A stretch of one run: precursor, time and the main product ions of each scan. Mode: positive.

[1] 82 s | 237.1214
x=120.0820 y=100, x=129.1004 y=18, x=148.0743 y=18, x=107.0517 y=17, x=152.1457 y=15, x=147.0671 y=13, x=166.0804 y=12, x=133.0535 y=12, x=141.1026 y=11, x=225.0883 y=11, x=131.0893 y=11, x=189.0675 y=10, x=124.0874 y=10, x=118.9192 y=10, x=103.0546 y=10, x=130.0649 y=10, x=136.0766 y=10, x=111.0555 y=10, x=140.0680 y=10, x=189.1030 y=10, x=177.0265 y=9, x=121.0616 y=9, x=149.0237 y=9, x=184.0746 y=9, x=136.0974 y=9, x=168.0355 y=9, x=135.0537 y=9, x=175.0933 y=9, x=102.0766 y=8, x=151.0097 y=8, x=141.0224 y=8, x=235.1133 y=6, x=153.1010 y=6.

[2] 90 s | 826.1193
x=622.0328 y=100, x=205.0946 y=75, x=188.0691 y=52, x=623.0282 y=35, x=459.3017 y=17, x=664.2974 y=17, x=521.6768 y=16, x=408.2171 y=15, x=416.0537 y=14, x=277.1161 y=13, x=449.2231 y=13, x=678.2227 y=13, x=786.3917 y=13, x=607.1764 y=12, x=623.1595 y=12, x=570.9352 y=12, x=523.1365 y=12, x=485.2131 y=12, x=105.9564 y=12, x=146.0589 y=12, x=421.1903 y=12, x=561.2072 y=11, x=696.2888 y=11, x=189.0771 y=11, x=469.2037 y=11, x=249.0551 y=10, x=644.0130 y=10, x=227.0759 y=10, x=387.1935 y=10, x=574.1362 y=10, x=707.1832 y=10, x=191.1009 y=10, x=206.1187 y=10, x=305.0874 y=9, x=626.4985 y=9, x=205.9874 y=9.

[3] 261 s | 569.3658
x=229.1526 y=100, x=229.1157 y=53, x=231.1666 y=42, x=338.2046 y=32, x=470.2578 y=29, x=242.1442 y=27, x=555.3812 y=26, x=409.2715 y=23, x=201.1219 y=21, x=341.2139 y=18, x=278.6999 y=14, x=322.1799 y=14, x=314.2057 y=14, x=410.2775 y=14, x=230.1519 y=13, x=242.1910 y=13, x=250.8733 y=13, x=167.1065 y=13, x=329.2378 y=13, x=359.2270 y=13, x=516.9022 y=13, x=553.3002 y=13, x=507.3702 y=13, x=437.2731 y=13, x=259.0523 y=12, x=437.7865 y=12, x=129.1020 y=11, x=133.0881 y=11, x=469.3125 y=11, x=156.0962 y=11, x=327.2298 y=11, x=396.6650 y=11, x=228.1643 y=11, x=366.9918 y=11, x=254.2312 y=10, x=378.1991 y=10.

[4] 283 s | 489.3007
x=489.3000 y=100, x=470.2796 y=31, x=471.2855 y=26, x=413.2576 y=25, x=321.2494 y=23, x=166.0598 y=22, x=137.0800 y=19, x=312.8858 y=19, x=288.1431 y=19, x=129.1067 y=17, x=337.1641 y=17, x=398.2303 y=17, x=171.0193 y=17, x=472.3000 y=17, x=452.2858 y=17, x=163.9762 y=16, x=291.3371 y=16, x=223.1629 y=16, x=121.0822 y=16, x=155.1069 y=15, x=395.2609 y=15, x=175.0327 y=14, x=439.1809 y=14, x=453.2659 y=14, x=119.0839 y=14, x=226.1152 y=14, x=100.0763 y=14, x=159.0930 y=14, x=173.0895 y=14, x=197.0710 y=14, x=251.0843 y=14, x=290.2829 y=14, x=412.2711 y=14, x=243.1168 y=14, x=252.1753 y=14, x=263.1765 y=14.

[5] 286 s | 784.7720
x=187.1047 y=100, x=288.1552 y=28, x=271.1593 y=18, x=166.0898 y=17, x=352.1608 y=16, x=178.1099 y=16, x=104.0538 y=16, x=623.3085 y=15, x=130.0650 y=15, x=261.1234 y=15, x=495.7476 y=15, x=314.1496 y=15, x=150.9785 y=15, x=245.1171 y=15, x=304.1299 y=15, x=272.1586 y=14, x=455.1492 y=14, x=711.8957 y=14, x=277.1063 y=14, x=97.0671 y=13, x=137.1057 y=13, x=360.1924 y=13, x=610.3349 y=13, x=131.0750 y=13, x=188.1086 y=13, x=465.2509 y=13, x=132.1132 y=13, x=229.1522 y=13, x=120.0795 y=12, x=136.0731 y=12, x=240.7765 y=12, x=342.2348 y=12, x=160.0373 y=12, x=184.0756 y=12, x=313.1674 y=12, x=283.0441 y=12.

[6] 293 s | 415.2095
x=119.0851 y=100, x=102.0926 y=14, x=375.1245 y=13, x=108.1010 y=13, x=114.0561 y=13, x=185.0521 y=12, x=129.1010 y=12, x=95.0915 y=11, x=97.0082 y=11, x=166.0572 y=11, x=183.1211 y=11, x=145.0923 y=11, x=204.9502 y=11, x=107.0846 y=10, x=316.9594 y=10, x=133.0606 y=10, x=277.1524 y=10, x=243.0611 y=10, x=327.1979 y=10, x=387.1658 y=10, x=199.0403 y=10, x=237.1107 y=10, x=303.1668 y=10, x=379.1971 y=10, x=122.0367 y=9, x=266.1418 y=9, x=110.0710 y=8, x=130.0490 y=8, x=253.0726 y=8, x=273.1331 y=8, x=271.1133 y=8, x=344.1751 y=8, x=366.2268 y=8, x=276.1043 y=8, x=312.1654 y=8, x=127.0406 y=8.

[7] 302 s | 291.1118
x=211.0844 y=100, x=197.0394 y=48, x=218.0589 y=26, x=131.0494 y=12, x=183.0874 y=12, x=213.0798 y=11, x=212.0895 y=10, x=208.0578 y=9, x=289.2581 y=8, x=212.1234 y=8, x=222.1399 y=8, x=211.0312 y=8, x=139.0045 y=7, x=103.0565 y=7, x=145.1045 y=7, x=105.0704 y=7, x=89.0993 y=6, x=123.0137 y=6, x=151.9057 y=6, x=224.0311 y=6, x=174.0482 y=6, x=217.0237 y=6, x=192.0833 y=6, x=221.1161 y=6, x=109.9961 y=6, x=139.0819 y=6, x=157.0266 y=6, x=267.1581 y=6, x=117.9998 y=6, x=177.9535 y=6, x=204.0607 y=6, x=226.0903 y=6, x=154.0840 y=6, x=198.0503 y=6, x=199.0462 y=6, x=262.8190 y=6.

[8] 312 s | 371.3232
x=268.2610 y=100, x=269.2693 y=16, x=190.0910 y=15, x=132.1017 y=13, x=305.0456 y=10, x=187.0911 y=10, x=262.1585 y=10, x=127.0811 y=9, x=161.1278 y=9, x=267.0734 y=9, x=107.0949 y=9, x=200.1187 y=8, x=110.0711 y=8, x=147.0767 y=8, x=214.9610 y=8, x=268.2962 y=8, x=269.2967 y=8, x=209.0110 y=8, x=121.0768 y=8, x=185.0440 y=8, x=211.0534 y=8, x=241.9158 y=8, x=318.8917 y=8, x=196.1290 y=7, x=325.0980 y=7, x=119.0839 y=7, x=229.1112 y=7, x=296.1372 y=7, x=136.0441 y=7, x=244.1501 y=7, x=253.1137 y=7, x=217.1201 y=7, x=187.1087 y=6, x=335.1197 y=5, x=271.1985 y=5, x=323.1333 y=4.

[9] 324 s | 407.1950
x=172.0391 y=100, x=190.0490 y=46, x=173.0387 y=21, x=333.1169 y=17, x=190.0912 y=10, x=273.1926 y=8, x=86.0029 y=7, x=116.0547 y=7, x=121.0813 y=6, x=111.0765 y=6, x=114.0562 y=6, x=307.0698 y=6, x=282.8403 y=5, x=339.2225 y=5, x=110.0670 y=5, x=121.0988 y=5, x=144.0492 y=5, x=250.9524 y=5, x=378.2807 y=5, x=110.0858 y=5, x=189.0840 y=5, x=292.2610 y=5, x=163.0919 y=5, x=328.1878 y=5, x=298.1548 y=5, x=109.0995 y=5, x=162.0911 y=5, x=228.1406 y=5, x=136.0813 y=5, x=158.0695 y=4, x=174.9881 y=4, x=265.2738 y=4, x=155.0774 y=4, x=371.1508 y=4, x=333.3248 y=4, x=262.8963 y=4.

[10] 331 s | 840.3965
x=453.1680 y=100, x=454.1694 y=41, x=452.2720 y=27, x=409.1622 y=23, x=455.1729 y=17, x=454.3476 y=16, x=425.1495 y=16, x=426.1475 y=15, x=230.1503 y=14, x=454.0351 y=12, x=203.1050 y=12, x=408.7954 y=12, x=207.0699 y=12, x=453.0182 y=12, x=544.8418 y=12, x=322.2655 y=11, x=186.1651 y=11, x=514.2933 y=11, x=427.1958 y=11, x=457.2079 y=11, x=253.1076 y=10, x=388.1951 y=10, x=644.0349 y=10, x=723.3862 y=10, x=219.1339 y=10, x=305.7924 y=10, x=345.1900 y=10, x=384.1639 y=10, x=455.2101 y=10, x=592.2467 y=10, x=299.1034 y=9, x=542.3253 y=9, x=611.3248 y=9, x=304.1678 y=9, x=452.1682 y=9, x=173.0921 y=9.

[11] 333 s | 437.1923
x=437.1914 y=100, x=303.1148 y=14, x=339.2881 y=12, x=119.0861 y=11, x=339.2283 y=11, x=284.2458 y=8, x=135.1183 y=8, x=125.0990 y=8, x=301.1559 y=7, x=357.2294 y=7, x=129.1304 y=7, x=210.1073 y=7, x=129.0988 y=7, x=321.1960 y=7, x=285.1513 y=7, x=288.0858 y=6, x=435.3113 y=6, x=115.0901 y=6, x=235.1285 y=6, x=299.1344 y=6, x=212.1463 y=6, x=349.2310 y=6, x=104.0621 y=6, x=114.0497 y=6, x=252.1502 y=6, x=135.0011 y=6, x=137.0591 y=6, x=140.1433 y=6, x=336.9854 y=6, x=322.0338 y=6, x=197.0459 y=6, x=197.9957 y=5, x=252.9114 y=5, x=304.1159 y=5, x=337.1678 y=5, x=371.2117 y=5.

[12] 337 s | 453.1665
x=313.2708 y=100, x=311.2598 y=69, x=197.0408 y=47, x=435.1136 y=42, x=281.2580 y=32, x=239.2306 y=27, x=129.1012 y=27, x=314.2722 y=26, x=219.2049 y=25, x=431.1164 y=24, x=413.1197 y=23, x=312.2624 y=23, x=230.1446 y=22, x=101.0750 y=21, x=140.1481 y=20, x=86.0103 y=20, x=212.0771 y=19, x=247.1036 y=19, x=350.2202 y=19, x=158.9980 y=19, x=405.1308 y=19, x=447.0688 y=19, x=128.0397 y=19, x=230.0778 y=19, x=104.9604 y=18, x=135.1161 y=18, x=378.2151 y=18, x=407.6513 y=18, x=101.0970 y=18, x=148.8128 y=18, x=155.1319 y=18, x=309.1144 y=18, x=98.9838 y=17, x=155.0023 y=17, x=408.1250 y=17, x=314.2965 y=17.

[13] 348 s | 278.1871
x=149.0226 y=100, x=121.0271 y=22, x=150.0226 y=17, x=192.9574 y=16, x=136.9314 y=15, x=235.1254 y=15, x=107.0882 y=13, x=186.1263 y=13, x=139.0255 y=13, x=151.0126 y=12, x=149.0459 y=11, x=97.1062 y=9, x=165.0624 y=9, x=161.0975 y=9, x=228.9728 y=9, x=189.0674 y=8, x=190.9635 y=8, x=238.0207 y=8, x=167.0372 y=8, x=235.1529 y=8, x=126.9533 y=8, x=115.0773 y=8, x=163.0267 y=8, x=124.0895 y=8, x=133.0996 y=7, x=142.9978 y=7, x=172.9498 y=7, x=215.0397 y=7, x=121.0462 y=7, x=158.0893 y=7, x=124.9968 y=7, x=154.9362 y=7, x=184.0692 y=7, x=249.1503 y=7, x=262.1593 y=7, x=201.1520 y=7.

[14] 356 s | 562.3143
x=284.2369 y=100, x=387.2666 y=73, x=330.2422 y=47, x=370.2360 y=40, x=331.2458 y=30, x=415.2586 y=22, x=152.1481 y=21, x=285.2397 y=19, x=312.2314 y=17, x=162.0223 y=16, x=284.2912 y=16, x=389.2553 y=16, x=392.2316 y=15, x=313.2669 y=15, x=286.2668 y=14, x=322.2652 y=14, x=243.1540 y=14, x=386.2355 y=13, x=241.1947 y=13, x=388.1923 y=13, x=97.1179 y=12, x=185.1602 y=12, x=110.0752 y=12, x=213.0157 y=12, x=387.3262 y=12, x=455.1743 y=12, x=475.2145 y=12, x=169.1296 y=12, x=198.0544 y=12, x=210.1245 y=12, x=245.0671 y=12, x=457.1951 y=12, x=457.2249 y=12, x=286.2372 y=11, x=289.1461 y=11, x=345.1937 y=11.

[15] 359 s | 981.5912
x=502.2918 y=100, x=361.2701 y=67, x=480.3024 y=56, x=503.2929 y=35, x=362.2769 y=29, x=385.2709 y=20, x=481.3170 y=19, x=526.3143 y=15, x=542.3331 y=15, x=282.2826 y=15, x=217.0792 y=14, x=335.9026 y=14, x=462.2965 y=14, x=543.4141 y=13, x=201.1227 y=12, x=339.3198 y=11, x=198.0518 y=11, x=241.7583 y=11, x=470.3282 y=11, x=329.1390 y=10, x=500.2705 y=10, x=361.3304 y=10, x=104.1083 y=10, x=212.0827 y=10, x=321.7486 y=10, x=340.2848 y=9, x=386.2810 y=9, x=438.3235 y=9, x=724.4029 y=9, x=599.4428 y=9, x=482.3457 y=9, x=505.7645 y=9, x=496.3407 y=9, x=497.3421 y=9, x=677.2913 y=9, x=234.1086 y=9.

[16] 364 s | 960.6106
x=480.3074 y=100, x=437.1907 y=54, x=481.3106 y=43, x=339.2874 y=35, x=462.2957 y=23, x=438.1951 y=23, x=478.2917 y=14, x=463.3043 y=11, x=542.3240 y=11, x=520.3392 y=10, x=521.3364 y=10, x=482.3138 y=9, x=337.2685 y=9, x=479.2896 y=8, x=439.1916 y=8, x=340.2914 y=8, x=328.0368 y=7, x=419.2522 y=7, x=438.2491 y=7, x=543.3239 y=7, x=438.2964 y=7, x=454.2977 y=7, x=459.2512 y=6, x=496.3416 y=6, x=357.2037 y=6, x=184.0710 y=6, x=535.3038 y=6, x=232.2089 y=6, x=524.2565 y=6, x=439.2984 y=5, x=293.2543 y=5, x=545.3458 y=5, x=518.3157 y=5, x=311.8957 y=5, x=411.2474 y=5, x=412.0096 y=5.

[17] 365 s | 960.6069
x=480.3081 y=100, x=481.3089 y=33, x=339.2897 y=29, x=437.1954 y=28, x=542.3168 y=14, x=340.2899 y=14, x=462.2964 y=12, x=520.3324 y=9, x=519.3245 y=9, x=463.3034 y=9, x=438.2959 y=7, x=247.1066 y=7, x=320.1675 y=6, x=518.3245 y=6, x=796.3114 y=6, x=494.8009 y=6, x=482.3218 y=6, x=438.1071 y=6, x=485.2832 y=6, x=433.2288 y=6, x=455.3342 y=6, x=479.8773 y=6, x=367.6626 y=5, x=403.4120 y=5, x=208.1011 y=5, x=438.2008 y=5, x=656.3649 y=5, x=661.4315 y=5, x=176.0969 y=5, x=504.3029 y=5, x=784.9265 y=5, x=121.0922 y=5, x=216.0583 y=5, x=399.0522 y=5, x=322.2765 y=5, x=314.2729 y=5.

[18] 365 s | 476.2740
x=339.2866 y=100, x=433.2331 y=20, x=164.0094 y=12, x=308.2899 y=12, x=263.2380 y=12, x=313.2689 y=12, x=337.2711 y=11, x=216.0568 y=10, x=184.0736 y=10, x=135.1161 y=10, x=247.2597 y=9, x=309.0059 y=9, x=155.0749 y=9, x=337.9240 y=9, x=120.9656 y=8, x=265.2577 y=8, x=312.1727 y=8, x=331.2159 y=8, x=353.2733 y=8, x=155.0082 y=8, x=107.0846 y=8, x=193.1618 y=8, x=159.0781 y=7, x=210.9621 y=7, x=262.1651 y=7, x=131.0860 y=7, x=431.2102 y=7, x=180.0383 y=7, x=391.3310 y=7, x=145.9940 y=7, x=279.9858 y=7, x=109.1098 y=7, x=312.2465 y=7, x=207.0787 y=7, x=121.1016 y=7, x=257.2449 y=7.

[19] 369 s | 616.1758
x=616.1793 y=100, x=133.0860 y=11, x=614.1825 y=11, x=303.3024 y=11, x=124.0898 y=11, x=335.2222 y=10, x=279.1819 y=9, x=558.1738 y=9, x=302.3015 y=9, x=337.2962 y=9, x=573.2420 y=9, x=120.0767 y=9, x=145.0495 y=8, x=103.0550 y=8, x=179.1116 y=8, x=476.2403 y=8, x=557.1553 y=8, x=393.3040 y=8, x=179.9746 y=7, x=78.8693 y=7, x=295.2354 y=7, x=213.1003 y=7, x=339.2521 y=7, x=316.1826 y=7, x=223.1159 y=7, x=243.0802 y=7, x=459.3195 y=7, x=319.2296 y=7, x=188.1151 y=7, x=219.0726 y=7, x=227.1182 y=7, x=374.2211 y=7, x=111.1143 y=6, x=323.1554 y=6, x=349.2503 y=6, x=365.1291 y=6.

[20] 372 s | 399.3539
x=296.2916 y=100, x=297.2980 y=17, x=144.1001 y=17, x=296.3430 y=10, x=381.3374 y=10, x=123.1174 y=9, x=173.1343 y=9, x=184.0731 y=9, x=346.1441 y=9, x=129.0900 y=8, x=213.0915 y=8, x=139.1100 y=8, x=283.2685 y=8, x=124.8303 y=8, x=172.1337 y=8, x=293.7276 y=8, x=329.2079 y=8, x=339.2080 y=8, x=116.0732 y=7, x=343.1808 y=7, x=308.2449 y=7, x=107.0847 y=7, x=109.0331 y=7, x=95.0897 y=7, x=129.8748 y=7, x=185.1470 y=7, x=295.7000 y=7, x=128.0352 y=6, x=133.0700 y=6, x=135.0828 y=6, x=147.0215 y=6, x=365.1517 y=6, x=170.1655 y=6, x=239.0956 y=6, x=148.9753 y=6, x=202.1317 y=6.

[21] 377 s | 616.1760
x=616.1781 y=100, x=614.1882 y=5, x=557.1634 y=5, x=558.1656 y=5, x=290.0767 y=4, x=147.1154 y=4, x=342.3047 y=4, x=66.9017 y=4, x=296.3291 y=3, x=188.1122 y=3, x=339.3104 y=3, x=569.7250 y=3, x=482.2710 y=3, x=259.2414 y=3, x=521.3321 y=3, x=592.2764 y=3, x=174.0560 y=3, x=102.0565 y=3, x=303.1256 y=3, x=179.1274 y=3, x=341.3050 y=3, x=347.2542 y=3, x=518.3516 y=3, x=457.2046 y=3, x=600.1392 y=3, x=110.0732 y=3, x=117.0667 y=3, x=338.2842 y=3, x=131.0735 y=3, x=337.2411 y=3, x=520.3522 y=3, x=134.0853 y=3, x=313.1675 y=3, x=231.0833 y=2, x=313.2695 y=2, x=291.2017 y=2.

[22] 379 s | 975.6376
x=496.3402 y=100, x=497.3449 y=31, x=518.3193 y=10, x=184.0725 y=7, x=339.2879 y=7, x=498.3427 y=7, x=143.1192 y=6, x=519.3248 y=6, x=464.3139 y=5, x=480.3043 y=5, x=478.3112 y=5, x=481.3165 y=5, x=478.3269 y=5, x=104.1086 y=5, x=148.1153 y=4, x=497.2264 y=4, x=686.3595 y=4, x=747.3030 y=4, x=623.3240 y=4, x=187.1022 y=4, x=494.3814 y=4, x=972.4246 y=4, x=286.1025 y=4, x=349.2538 y=4, x=499.3600 y=4, x=249.1012 y=4, x=407.0577 y=4, x=502.9215 y=4, x=520.3253 y=4, x=307.2232 y=4, x=111.1143 y=4, x=502.2307 y=4, x=813.7672 y=4, x=287.7860 y=4, x=314.2767 y=4, x=674.3620 y=4.

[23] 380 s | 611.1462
x=453.1227 y=100, x=454.1292 y=41, x=249.1588 y=26, x=184.0721 y=24, x=136.0732 y=21, x=101.0730 y=17, x=286.3051 y=17, x=341.2647 y=16, x=341.3015 y=16, x=154.8695 y=15, x=516.3787 y=15, x=340.1053 y=15, x=483.7432 y=15, x=313.3669 y=14, x=391.2354 y=14, x=227.2018 y=14, x=466.3020 y=14, x=120.0773 y=14, x=271.0841 y=13, x=482.3495 y=13, x=509.2755 y=13, x=608.0096 y=13, x=301.1389 y=13, x=289.8600 y=13, x=203.0482 y=13, x=321.2462 y=13, x=369.1048 y=13, x=444.7266 y=13, x=454.2168 y=13, x=267.1418 y=12, x=185.1280 y=12, x=157.0839 y=12, x=217.0266 y=12, x=339.3360 y=12, x=121.0660 y=11, x=187.0912 y=11.

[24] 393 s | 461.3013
x=292.2971 y=100, x=310.3077 y=27, x=312.2729 y=20, x=293.3012 y=11, x=155.0123 y=9, x=162.0190 y=9, x=415.3004 y=7, x=390.2762 y=6, x=313.2720 y=6, x=95.0864 y=6, x=398.2743 y=6, x=109.1036 y=5, x=116.0165 y=5, x=312.3305 y=5, x=446.3061 y=5, x=164.0205 y=4, x=123.1158 y=4, x=340.2609 y=4, x=415.4822 y=4, x=371.3038 y=4, x=255.2815 y=4, x=253.7562 y=4, x=441.4460 y=3, x=358.2794 y=3, x=115.0569 y=3, x=98.9867 y=3, x=182.1928 y=3, x=372.2159 y=3, x=157.0838 y=3, x=292.9069 y=3, x=133.0859 y=3, x=350.2534 y=3, x=111.1168 y=3, x=173.0151 y=3, x=208.2023 y=3, x=269.1565 y=3.

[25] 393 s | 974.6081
x=464.3135 y=100, x=465.3149 y=39, x=173.0190 y=33, x=461.3069 y=28, x=508.3732 y=27, x=313.1920 y=20, x=446.3026 y=19, x=530.3524 y=15, x=513.3610 y=14, x=353.1462 y=14, x=341.3050 y=14, x=387.1895 y=14, x=438.0405 y=13, x=353.3330 y=13, x=328.2345 y=13, x=518.2984 y=13, x=629.3776 y=13, x=523.3489 y=12, x=369.1849 y=12, x=415.2999 y=12, x=475.2857 y=12, x=482.3187 y=12, x=549.2310 y=11, x=640.2855 y=11, x=661.3803 y=11, x=143.1143 y=11, x=213.0449 y=11, x=504.3281 y=11, x=509.2897 y=11, x=339.2886 y=10, x=341.2756 y=10, x=382.2575 y=10, x=448.3051 y=10, x=463.3192 y=10, x=464.2181 y=10, x=517.3998 y=10.

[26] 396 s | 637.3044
x=581.2427 y=100, x=525.1843 y=57, x=637.3115 y=34, x=339.1386 y=28, x=477.2255 y=19, x=172.0950 y=17, x=147.1156 y=17, x=582.2554 y=17, x=146.0639 y=16, x=233.0882 y=16, x=127.1126 y=16, x=293.2272 y=15, x=431.2408 y=15, x=169.0447 y=15, x=280.2923 y=15, x=329.1575 y=15, x=526.2504 y=15, x=238.1469 y=14, x=120.0949 y=14, x=156.0717 y=14, x=130.0471 y=14, x=184.0689 y=14, x=203.0456 y=14, x=412.3406 y=14, x=437.0474 y=14, x=475.2821 y=14, x=635.4047 y=14, x=199.0716 y=14, x=353.1841 y=14, x=455.2855 y=14, x=502.3290 y=13, x=526.1808 y=13, x=322.3519 y=13, x=359.1411 y=13, x=461.2814 y=13, x=274.1014 y=13.

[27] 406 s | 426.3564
x=324.3248 y=100, x=426.3538 y=35, x=325.3264 y=21, x=144.1010 y=21, x=109.1016 y=18, x=121.1002 y=15, x=111.1159 y=14, x=135.1181 y=11, x=265.2574 y=10, x=95.0954 y=9, x=149.1289 y=9, x=133.0804 y=8, x=368.2763 y=8, x=177.1085 y=8, x=177.1619 y=8, x=145.1077 y=7, x=120.0869 y=7, x=147.1153 y=7, x=109.1202 y=7, x=174.1424 y=6, x=125.0963 y=6, x=326.3275 y=6, x=378.3075 y=6, x=115.0901 y=6, x=140.0680 y=6, x=162.1108 y=6, x=297.2089 y=6, x=253.1391 y=6, x=215.0922 y=6, x=289.0076 y=6, x=390.2776 y=6, x=145.1283 y=6, x=284.1989 y=6, x=367.2776 y=6, x=177.0873 y=6, x=97.0650 y=5.

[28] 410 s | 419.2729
x=419.2751 y=100, x=241.0661 y=13, x=107.0906 y=12, x=155.0152 y=11, x=297.0680 y=11, x=120.0771 y=11, x=296.2386 y=11, x=313.2372 y=11, x=338.3364 y=11, x=98.9836 y=10, x=147.1151 y=10, x=122.1090 y=9, x=199.1040 y=9, x=153.0196 y=9, x=211.1484 y=9, x=181.0770 y=9, x=99.9370 y=9, x=185.0789 y=9, x=265.2473 y=9, x=327.1976 y=9, x=281.8076 y=9, x=184.0717 y=9, x=354.2693 y=8, x=149.0720 y=8, x=232.9509 y=8, x=314.2407 y=8, x=129.1370 y=8, x=210.9624 y=8, x=363.2010 y=8, x=235.1709 y=8, x=137.1288 y=8, x=140.0749 y=8, x=160.9208 y=7, x=347.2720 y=7, x=110.0709 y=7, x=200.0988 y=7.

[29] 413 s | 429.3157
x=324.3238 y=100, x=325.3268 y=43, x=429.3155 y=39, x=297.2771 y=36, x=174.1474 y=22, x=312.3015 y=18, x=311.2919 y=17, x=159.0633 y=16, x=323.6701 y=14, x=112.0882 y=14, x=325.3853 y=14, x=143.0289 y=14, x=137.1292 y=13, x=168.0924 y=13, x=156.1462 y=12, x=120.0827 y=12, x=182.0417 y=12, x=99.1006 y=12, x=166.9116 y=12, x=293.1402 y=12, x=250.2572 y=12, x=280.8250 y=12, x=341.2210 y=12, x=110.0671 y=11, x=123.1174 y=11, x=129.1040 y=11, x=98.0586 y=11, x=307.1780 y=11, x=323.9491 y=11, x=411.3643 y=11, x=191.1781 y=11, x=240.1080 y=11, x=255.1591 y=11, x=299.2656 y=11, x=109.0871 y=11, x=147.1135 y=11.

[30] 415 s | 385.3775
x=324.3249 y=100, x=325.3297 y=23, x=97.1082 y=10, x=185.1415 y=9, x=105.0723 y=8, x=372.2390 y=8, x=109.1068 y=8, x=121.0747 y=7, x=165.1263 y=7, x=184.0801 y=7, x=307.2055 y=7, x=324.2672 y=7, x=255.1419 y=7, x=371.2081 y=7, x=321.2176 y=7, x=137.1337 y=6, x=307.2543 y=6, x=267.1710 y=6, x=122.1026 y=6, x=172.9511 y=6, x=192.9603 y=6, x=241.1931 y=6, x=295.3034 y=6, x=111.0806 y=6, x=169.0729 y=6, x=340.2215 y=6, x=282.2822 y=6, x=365.3033 y=6, x=268.2800 y=6, x=294.2420 y=5, x=181.0426 y=5, x=185.0495 y=5, x=218.2376 y=5, x=349.2684 y=5, x=241.1097 y=5, x=296.2401 y=5.

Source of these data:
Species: Homo sapiens
MS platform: maXis
Preparation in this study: Sputum metabolites extracted with ethyl acetate and methanol; LC-MS/MS on a maXis qTOF; molecular networking in GNPS.
Clinical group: cystic fibrosis
Material: sputum
Data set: Rapid Response CF94
MassIVE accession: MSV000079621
